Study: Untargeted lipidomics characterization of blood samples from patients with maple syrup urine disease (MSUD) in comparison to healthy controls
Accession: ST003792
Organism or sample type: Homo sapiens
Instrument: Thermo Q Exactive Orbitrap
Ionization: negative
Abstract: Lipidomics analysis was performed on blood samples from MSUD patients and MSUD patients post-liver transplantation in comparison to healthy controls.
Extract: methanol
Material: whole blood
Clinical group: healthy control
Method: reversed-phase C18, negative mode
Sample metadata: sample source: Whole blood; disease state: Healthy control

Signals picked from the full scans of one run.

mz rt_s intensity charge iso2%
873.7067 211 1.1e8 1 16
704.6201 211 1.6e7 1 -
899.7224 211 4.1e6 1 -
799.6682 211 2.5e6 1 16
644.5983 211 1.7e6 - -
849.6627 211 1.6e6 1 47
698.6306 211 5.8e5 - -
734.6315 211 4.9e5 - -
903.7182 211 3.3e5 - -
637.5905 211 2.8e5 - -
739.5886 212 7.9e6 1 16
651.6049 212 7.9e6 1 9
692.6201 212 3.5e6 1 -
666.6047 212 1.3e6 1 13
876.6801 212 1.0e6 - -
955.7094 212 9.9e5 1 21
870.7054 212 7.9e5 - -
763.5884 212 7.1e5 1 -
627.5600 212 5.2e5 - -
722.6308 212 4.1e5 1 -
887.7227 213 6.2e6 1 19
617.4823 213 7.2e5 - -
305.1976 213 6.1e5 - -
945.7394 213 6.1e5 1 -
655.5522 213 4.3e5 - -
742.6575 213 3.8e5 - -
706.6358 213 5.0e7 1 -
680.6201 213 1.9e7 1 13
709.6101 213 5.3e6 1 -
682.5913 213 5.2e6 - -
646.6140 213 4.8e6 1 -
683.5948 213 4.0e6 1 19
620.5982 213 2.0e6 1 -
656.5760 213 1.8e6 1 34
806.5976 213 9.7e5 1 -
736.6475 213 9.1e5 1 -
954.7536 213 3.6e5 1 -
712.6481 213 3.4e5 1 -
784.6223 213 3.0e5 1 -
732.6516 214 2.0e6 1 -
980.7690 214 3.3e5 1 -
690.6412 214 2.9e5 - -
901.7384 215 1.4e7 1 17
694.6360 215 7.4e6 1 12
947.7555 215 2.1e6 1 22
724.6470 215 1.6e6 1 -
726.6620 215 1.6e6 1 -
720.6514 215 1.3e6 1 -
697.6109 215 1.2e6 - -
877.6870 215 1.0e6 1 33
670.5918 215 9.1e5 1 -
664.6253 215 8.0e5 1 -
634.6136 215 6.6e5 1 -
904.7100 215 6.5e5 1 -
973.7701 215 5.4e5 1 -
930.7160 215 5.4e5 1 -
983.7412 215 3.8e5 1 -
618.4849 215 3.7e5 1 -
700.6015 215 3.7e5 - -
921.7402 215 3.5e5 1 -
988.7744 215 3.4e5 1 27
827.6992 215 3.3e5 1 -
365.2187 215 3.1e5 1 -
982.7847 216 1.1e6 1 17
708.6515 217 4.3e7 1 16
711.6261 217 5.3e6 1 14
648.6297 217 4.0e6 1 11
808.6133 217 1.1e6 1 -
929.7439 217 6.4e5 1 -
738.6645 217 5.3e5 - -
684.6074 218 6.3e6 1 32
734.6672 218 3.3e6 1 -
723.5939 218 2.8e6 1 12
692.6569 218 1.8e6 1 -
666.6405 218 5.5e5 1 -
1016.8061 218 5.1e5 1 28
747.5945 218 3.9e5 - -
699.5493 218 3.6e5 - -
966.7907 218 3.5e5 - -
974.8226 218 3.1e5 - -
960.8062 218 3.1e5 1 -
722.6674 219 3.0e6 1 17
932.7292 219 4.7e5 1 60
698.6229 219 4.6e5 1 -
1010.8151 219 3.8e5 1 -
134.8934 219 3.4e5 - -
931.7612 220 1.8e6 1 -
905.7473 220 3.9e5 1 -
907.7150 220 3.4e5 1 -
957.7763 220 4.6e5 1 -
714.6407 220 2.9e5 1 15
736.6833 221 4.8e6 1 18
694.6725 221 3.1e6 1 13
739.6583 221 6.2e5 1 15
676.6609 221 4.3e5 1 11
933.7757 221 8.3e5 1 19
703.5984 221 2.9e5 - -
959.7925 222 3.5e5 1 -
701.5947 223 1.8e6 1 -
715.6107 227 4.6e5 1 20
889.7067 230 7.3e5 1 45
916.7258 230 3.9e5 - -
915.7213 230 3.6e5 - -
865.7068 232 3.7e5 1 42
891.7224 232 1.4e6 1 45
915.7665 232 8.9e5 1 -
918.7413 232 5.9e5 - -
917.7344 233 5.3e5 - -
941.7815 233 3.7e5 1 -
184.0971 234 3.7e5 1 -
235.9735 234 5.2e5 1 -
171.1017 234 3.5e5 1 -
129.0544 234 3.4e5 - -
891.7658 234 3.1e5 1 -
893.7378 235 1.1e6 1 50
917.7817 235 1.1e6 1 17
943.7970 235 5.0e5 1 -
919.7518 235 6.4e5 1 -
325.1845 237 5.6e6 1 5
265.1481 237 5.9e5 1 -
311.1689 237 5.7e6 1 5
339.2001 237 3.7e6 1 5
297.1531 237 1.8e6 1 6
895.7538 237 2.9e5 1 48
921.7629 238 4.1e5 1 51
389.3096 240 3.7e6 - -
134.8934 243 3.2e5 - -
390.3128 244 9.3e5 - -
158.9745 250 1.4e6 1 -
217.0028 284 1.9e6 1 1
201.0251 284 1.7e6 1 15
234.9758 284 1.0e6 1 38
141.0158 285 3.0e6 1 1
